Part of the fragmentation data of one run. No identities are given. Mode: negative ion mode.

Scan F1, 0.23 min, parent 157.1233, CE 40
83.375/1000
114.843/917

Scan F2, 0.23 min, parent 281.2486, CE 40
281.249/1000
214.914/73

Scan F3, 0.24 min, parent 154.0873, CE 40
127.026/1000
154.087/814
85.004/500
66.010/112
102.031/58
127.076/31

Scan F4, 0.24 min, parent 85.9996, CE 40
86.000/1000

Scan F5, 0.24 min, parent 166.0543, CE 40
68.996/1000
79.957/503
80.957/65
83.014/53
151.007/47
123.045/28
80.965/20

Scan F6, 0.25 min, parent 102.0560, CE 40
102.056/1000
73.029/585
89.004/239

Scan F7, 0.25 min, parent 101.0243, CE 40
65.081/1000
80.121/927

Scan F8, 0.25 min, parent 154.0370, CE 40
127.026/1000
85.004/581
154.037/203
66.010/117
102.031/57
66.035/40
137.049/37

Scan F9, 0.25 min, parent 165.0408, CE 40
149.009/1000
165.041/204
121.029/188
74.991/78
91.022/36
136.053/27
150.032/26
93.001/24
93.034/21
79.957/19

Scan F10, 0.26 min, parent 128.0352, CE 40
128.035/1000
107.049/290
64.802/262

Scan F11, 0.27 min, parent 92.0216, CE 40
75.990/1000
74.991/267
75.994/179
60.967/91
59.967/68
92.021/61
79.038/42

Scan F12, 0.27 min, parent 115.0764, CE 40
99.926/1000
80.708/658
56.671/540

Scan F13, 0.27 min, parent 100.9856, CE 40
58.542/1000
78.730/995
53.725/915
72.159/912

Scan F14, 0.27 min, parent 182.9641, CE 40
123.009/1000
153.007/949
95.014/509
112.961/446
160.182/397
69.053/363
55.928/359
95.124/351

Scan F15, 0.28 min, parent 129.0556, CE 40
67.448/1000

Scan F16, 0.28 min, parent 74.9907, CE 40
74.991/1000
59.967/852
73.030/46
60.989/26

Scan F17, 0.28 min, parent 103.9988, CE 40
60.009/1000

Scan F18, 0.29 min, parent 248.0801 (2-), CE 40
248.080/1000
184.002/923
184.505/127
79.957/101
191.009/66
359.529/46

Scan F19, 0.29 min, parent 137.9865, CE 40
108.022/1000
111.937/73
77.965/64
137.986/40
91.019/37
70.065/28

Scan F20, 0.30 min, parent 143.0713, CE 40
109.217/1000
73.719/989
74.581/972

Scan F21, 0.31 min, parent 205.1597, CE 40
205.160/1000
166.055/84
133.066/34
79.958/31
91.959/24

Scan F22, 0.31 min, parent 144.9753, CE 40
90.146/1000
131.506/887
138.377/812

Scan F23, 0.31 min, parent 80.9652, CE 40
80.965/1000
78.959/97
74.312/35

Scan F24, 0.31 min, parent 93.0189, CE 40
65.040/1000
74.991/715
76.988/499
73.011/251

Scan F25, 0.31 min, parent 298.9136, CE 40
280.903/1000
214.914/504
229.932/87
298.913/86
232.924/79
274.303/75

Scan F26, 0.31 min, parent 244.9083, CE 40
244.908/1000
71.343/41
55.117/40
78.861/38
151.465/36

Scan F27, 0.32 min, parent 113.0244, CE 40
68.996/1000
54.875/28

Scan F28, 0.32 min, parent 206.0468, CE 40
166.054/1000
79.957/242
68.141/31
59.306/28

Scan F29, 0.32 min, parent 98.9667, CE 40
57.034/1000
90.508/495

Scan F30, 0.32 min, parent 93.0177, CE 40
65.040/1000
74.991/882
76.988/479
73.011/383

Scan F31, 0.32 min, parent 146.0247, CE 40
146.025/1000
130.976/133
76.920/122

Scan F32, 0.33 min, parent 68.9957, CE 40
68.996/1000
58.280/55

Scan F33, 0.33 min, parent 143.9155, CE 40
99.926/1000
91.119/266
52.957/246

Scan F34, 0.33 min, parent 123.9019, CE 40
123.902/1000
58.046/88

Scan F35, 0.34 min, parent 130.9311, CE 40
130.931/1000
61.587/211
73.826/193
85.066/179
67.740/172

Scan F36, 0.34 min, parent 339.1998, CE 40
339.200/1000
183.012/392
276.879/72
320.887/66
285.042/44
332.401/44
120.854/42
79.935/42
114.925/39
205.222/38

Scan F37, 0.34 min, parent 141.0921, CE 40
141.092/1000
103.806/467

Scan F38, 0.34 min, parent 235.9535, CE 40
221.150/1000
61.988/550
220.147/101
177.092/100
79.958/58
68.890/44

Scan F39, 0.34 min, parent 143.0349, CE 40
125.035/1000
55.203/922
66.943/803
67.475/797

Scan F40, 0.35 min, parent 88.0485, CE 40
88.049/1000
79.472/343
79.368/337
52.343/320

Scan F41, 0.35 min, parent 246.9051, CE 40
246.905/1000
192.147/39
51.050/36
57.975/33

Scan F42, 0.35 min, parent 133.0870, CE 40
132.930/1000
133.066/799
132.868/656

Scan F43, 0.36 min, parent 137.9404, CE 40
108.022/1000
111.937/79
77.965/54
137.941/43

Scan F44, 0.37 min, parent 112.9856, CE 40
68.996/1000
87.240/34
84.169/32

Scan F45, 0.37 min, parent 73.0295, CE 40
73.029/1000

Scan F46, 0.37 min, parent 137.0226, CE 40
137.023/1000
65.001/460
93.035/338
117.016/193
105.872/154

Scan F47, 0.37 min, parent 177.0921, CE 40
177.092/1000
149.097/354

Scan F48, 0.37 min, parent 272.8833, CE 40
116.929/1000
272.884/365
61.988/336
230.131/62

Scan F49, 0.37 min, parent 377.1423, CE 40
166.054/1000
79.957/417
116.929/94
151.884/89

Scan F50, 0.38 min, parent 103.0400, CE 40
103.040/1000
94.327/770
51.812/736
100.588/691
71.000/617

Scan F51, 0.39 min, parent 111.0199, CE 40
111.020/1000
52.978/269

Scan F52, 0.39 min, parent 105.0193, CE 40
59.014/1000
79.712/514
59.386/463
72.861/441
86.041/437

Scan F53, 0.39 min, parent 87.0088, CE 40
87.009/1000
64.004/864
78.959/860

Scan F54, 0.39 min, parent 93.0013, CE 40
65.039/1000
74.991/636
76.988/552
93.001/325
73.011/299

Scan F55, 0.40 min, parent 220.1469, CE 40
220.147/1000
205.123/289
148.053/70
55.036/12
55.044/10
55.047/7
55.041/6
204.146/6
147.045/5
157.003/5

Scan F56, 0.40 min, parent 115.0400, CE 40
97.931/1000
115.040/969

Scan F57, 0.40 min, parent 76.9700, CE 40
76.970/1000
59.967/25
59.985/12
61.964/8
56.079/5

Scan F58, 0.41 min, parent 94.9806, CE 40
77.970/1000
50.466/26
87.712/25
54.042/24
61.340/23
50.050/21

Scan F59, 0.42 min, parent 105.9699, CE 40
78.959/1000
51.064/207
96.911/193

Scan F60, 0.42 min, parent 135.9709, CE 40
109.942/1000
135.971/528
80.965/152
64.068/46

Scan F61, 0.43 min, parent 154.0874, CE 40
127.026/1000
154.087/855
85.004/673
66.010/107
110.061/66
66.035/47
102.031/41
127.077/40
123.836/36
52.019/36

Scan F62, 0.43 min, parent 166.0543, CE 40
68.996/1000
79.957/499
80.957/69
83.014/49
151.007/43
80.965/36
123.046/18

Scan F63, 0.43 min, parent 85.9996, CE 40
86.000/1000
54.251/59
65.365/57

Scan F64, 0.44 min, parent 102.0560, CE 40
73.029/1000
102.056/897
71.734/236
55.674/231

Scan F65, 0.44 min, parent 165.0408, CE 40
149.009/1000
165.041/203
121.029/186
74.991/95
91.022/42
150.032/36
137.024/28
93.034/22
93.001/18
70.931/13

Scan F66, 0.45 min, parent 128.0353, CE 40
128.035/1000
65.320/243
55.389/240
87.450/237
88.072/222
112.168/216
83.607/202
108.788/197

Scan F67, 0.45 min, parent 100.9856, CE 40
56.995/1000

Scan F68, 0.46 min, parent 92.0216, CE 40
75.990/1000
74.991/216
92.021/69
60.967/44
53.965/41
54.069/40

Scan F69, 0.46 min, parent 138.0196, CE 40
109.025/1000
71.355/396
72.862/387
113.068/363
51.216/325

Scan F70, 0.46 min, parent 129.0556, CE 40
77.330/1000
51.170/968

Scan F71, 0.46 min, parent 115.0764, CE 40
99.926/1000
85.859/512

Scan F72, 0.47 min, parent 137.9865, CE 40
108.022/1000
111.937/101
95.976/44
137.987/38
88.915/29
91.018/28

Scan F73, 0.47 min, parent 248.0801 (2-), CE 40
248.080/1000
184.002/690
184.503/112
176.994/79
287.039/57
79.957/57
119.697/54
86.539/50
451.591/49
264.288/47

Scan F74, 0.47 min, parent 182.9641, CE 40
123.008/1000
153.007/914
112.961/554
95.014/430
175.904/317
84.882/315
81.883/259

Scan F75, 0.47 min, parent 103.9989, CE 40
60.009/1000
80.320/574
58.386/540
88.938/503
83.729/501

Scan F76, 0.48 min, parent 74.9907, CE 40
74.991/1000
59.967/946
73.029/31
62.082/26
52.831/25
60.593/24
70.399/24

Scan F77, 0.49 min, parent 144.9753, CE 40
118.783/1000
53.476/1000
71.110/896

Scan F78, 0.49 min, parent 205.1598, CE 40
205.160/1000
166.055/135
133.066/48
79.957/42

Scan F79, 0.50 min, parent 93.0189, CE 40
65.040/1000
74.991/894
76.988/556
73.011/284

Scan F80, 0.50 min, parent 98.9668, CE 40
57.034/1000

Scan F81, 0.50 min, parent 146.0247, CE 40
146.025/1000
50.006/100
52.239/100
86.654/98

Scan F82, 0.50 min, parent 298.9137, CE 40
280.904/1000
214.915/485
298.916/110

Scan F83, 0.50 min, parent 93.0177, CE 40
65.040/1000
74.991/688
76.987/463
73.011/271

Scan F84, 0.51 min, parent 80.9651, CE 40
80.965/1000
78.959/65
69.992/38
50.978/35

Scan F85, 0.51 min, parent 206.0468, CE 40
166.054/1000
79.957/194
181.357/31
119.564/31

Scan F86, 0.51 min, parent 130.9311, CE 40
130.931/1000
82.045/198
111.871/184
71.108/169
112.295/166
94.709/161
83.327/160
66.102/145

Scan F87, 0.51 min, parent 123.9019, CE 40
123.902/1000
67.560/94
74.468/87

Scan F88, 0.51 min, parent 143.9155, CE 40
99.926/1000
135.984/202
55.307/187

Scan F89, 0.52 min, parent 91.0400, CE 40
74.991/1000
59.967/58

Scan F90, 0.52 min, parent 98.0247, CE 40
98.025/1000
67.682/87

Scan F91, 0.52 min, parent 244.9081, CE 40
244.908/1000
112.014/37
145.160/35
78.005/34

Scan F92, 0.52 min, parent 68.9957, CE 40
68.996/1000
65.906/62
66.437/50

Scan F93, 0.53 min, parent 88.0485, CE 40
88.049/1000
50.046/271
66.447/270
51.939/227
71.138/206
69.395/205

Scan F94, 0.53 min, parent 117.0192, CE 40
99.926/1000
73.029/51
88.014/29

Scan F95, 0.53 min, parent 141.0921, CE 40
141.093/1000
125.950/511

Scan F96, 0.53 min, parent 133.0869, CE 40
84.845/1000
72.239/841
83.805/837
70.482/823
55.120/741

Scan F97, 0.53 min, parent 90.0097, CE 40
90.010/1000
83.373/40
85.901/35
63.172/32

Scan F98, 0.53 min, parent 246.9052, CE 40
246.906/1000
121.928/37
84.108/37

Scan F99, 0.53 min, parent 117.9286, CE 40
117.929/1000
100.926/383
91.915/65
77.976/62

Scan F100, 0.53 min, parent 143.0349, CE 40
96.442/1000
83.554/962
53.999/950
63.206/926
95.576/918

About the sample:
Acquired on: Thermo Q Exactive HF-X Orbitrap
Sample: method: negative ion data-dependent MS/MS; run type: pooled QC; material: Blood (serum); chromatography: HILIC; SeQuant ZIC- pHILIC (150 x 2.1mm,5um)
Data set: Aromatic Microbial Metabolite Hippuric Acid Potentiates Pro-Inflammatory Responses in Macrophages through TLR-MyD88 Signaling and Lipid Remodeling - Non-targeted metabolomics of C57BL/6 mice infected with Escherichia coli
